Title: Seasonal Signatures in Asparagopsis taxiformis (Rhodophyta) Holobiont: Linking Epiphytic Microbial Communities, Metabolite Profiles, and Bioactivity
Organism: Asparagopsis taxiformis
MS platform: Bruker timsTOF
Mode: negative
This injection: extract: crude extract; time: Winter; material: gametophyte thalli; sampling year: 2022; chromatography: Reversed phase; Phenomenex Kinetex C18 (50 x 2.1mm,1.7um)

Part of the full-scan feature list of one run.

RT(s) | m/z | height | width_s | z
26 | 253.093 | 6.0e5 | 13 | 1
26 | 141.017 | 4.5e5 | 7 | -
26 | 219.015 | 3.3e4 | 7 | -
26 | 201.004 | 1.7e4 | 6 | -
26 | 160.843 | 1.6e4 | 9 | -
26 | 177.869 | 1.1e4 | 9 | -
26 | 128.035 | 9.4e3 | 9 | -
26 | 162.841 | 8.0e3 | 7 | -
26 | 146.046 | 6.2e3 | 9 | -
28 | 182.825 | 7.3e5 | 9 | -
28 | 180.827 | 3.8e5 | 9 | -
28 | 184.823 | 3.7e5 | 9 | -
28 | 138.875 | 2.9e5 | 9 | -
28 | 333.019 | 2.6e5 | 9 | 1
28 | 136.877 | 2.0e5 | 9 | -
28 | 436.925 | 1.0e5 | 7 | 1
28 | 240.783 | 7.3e4 | 5 | -
28 | 284.734 | 6.7e4 | 7 | -
28 | 140.872 | 6.5e4 | 9 | -
28 | 286.731 | 6.5e4 | 7 | -
28 | 172.941 | 5.4e4 | 5 | -
28 | 242.781 | 5.3e4 | 5 | -
28 | 154.931 | 4.3e4 | 7 | -
28 | 196.834 | 3.7e4 | 5 | -
28 | 344.689 | 3.6e4 | 5 | -
28 | 238.786 | 3.5e4 | 5 | -
28 | 388.639 | 3.2e4 | 5 | -
28 | 174.938 | 3.1e4 | 5 | -
28 | 156.928 | 3.0e4 | 7 | -
28 | 201.991 | 2.9e4 | 7 | -
28 | 342.692 | 2.9e4 | 5 | -
28 | 298.742 | 2.8e4 | 5 | -
28 | 199.993 | 2.8e4 | 7 | -
28 | 402.648 | 2.7e4 | 5 | -
28 | 446.597 | 2.6e4 | 5 | -
28 | 194.836 | 2.6e4 | 5 | -
28 | 305.023 | 2.5e4 | 5 | -
28 | 300.740 | 2.4e4 | 5 | -
28 | 386.641 | 2.3e4 | 5 | -
28 | 272.944 | 2.2e4 | 5 | -
28 | 390.637 | 2.2e4 | 5 | -
28 | 282.735 | 2.1e4 | 5 | -
28 | 400.650 | 2.1e4 | 5 | -
28 | 198.975 | 2.1e4 | 5 | -
28 | 288.730 | 2.0e4 | 5 | -
28 | 691.025 | 2.0e4 | 5 | -
28 | 270.946 | 2.0e4 | 5 | -
28 | 448.595 | 1.9e4 | 5 | -
28 | 404.645 | 1.8e4 | 5 | -
28 | 444.599 | 1.7e4 | 5 | -
28 | 356.701 | 1.7e4 | 5 | -
28 | 358.698 | 1.7e4 | 5 | -
28 | 218.789 | 1.7e4 | 9 | -
28 | 254.793 | 1.7e4 | 5 | -
28 | 242.925 | 1.7e4 | 7 | -
28 | 198.831 | 1.7e4 | 5 | -
28 | 244.923 | 1.7e4 | 7 | -
28 | 226.899 | 1.6e4 | 9 | -
28 | 228.898 | 1.6e4 | 9 | -
28 | 220.878 | 1.6e4 | 7 | -
28 | 280.979 | 1.6e4 | 5 | -
28 | 218.881 | 1.6e4 | 7 | -
28 | 346.687 | 1.5e4 | 5 | -
28 | 492.545 | 1.4e4 | 5 | -
28 | 220.787 | 1.4e4 | 9 | -
28 | 490.547 | 1.4e4 | 5 | -
28 | 147.981 | 1.3e4 | 7 | -
28 | 540.830 | 1.2e4 | 5 | -
28 | 538.831 | 1.2e4 | 7 | -
28 | 198.799 | 1.2e4 | 7 | -
28 | 296.744 | 1.1e4 | 5 | -
28 | 302.882 | 1.1e4 | 5 | -
28 | 387.026 | 1.0e4 | 5 | -
28 | 216.890 | 9.6e3 | 7 | -
28 | 302.737 | 9.5e3 | 5 | -
28 | 324.928 | 9.4e3 | 5 | -
28 | 360.695 | 9.3e3 | 5 | -
28 | 244.778 | 9.1e3 | 7 | -
28 | 300.884 | 8.4e3 | 7 | -
28 | 176.837 | 7.9e3 | 7 | -
28 | 200.973 | 6.9e3 | 5 | -
28 | 132.927 | 6.2e3 | 7 | -
28 | 113.023 | 4.9e3 | 7 | -
28 | 158.925 | 4.8e3 | 7 | -
28 | 142.917 | 4.4e3 | 13 | -
30 | 216.833 | 4.1e5 | 5 | -
30 | 214.835 | 2.0e5 | 5 | -
30 | 264.819 | 1.7e5 | 5 | -
30 | 124.991 | 1.6e5 | 11 | 1
30 | 289.070 | 1.2e5 | 9 | 1
30 | 128.893 | 8.0e4 | 7 | -
30 | 190.975 | 8.0e4 | 5 | -
30 | 160.922 | 8.0e4 | 9 | -
30 | 162.920 | 7.7e4 | 9 | -
30 | 392.975 | 6.1e4 | 7 | 1
30 | 434.927 | 5.3e4 | 7 | -
30 | 390.977 | 4.8e4 | 7 | -
30 | 320.739 | 3.5e4 | 5 | -
30 | 318.741 | 3.5e4 | 5 | -
30 | 194.926 | 2.9e4 | 5 | -
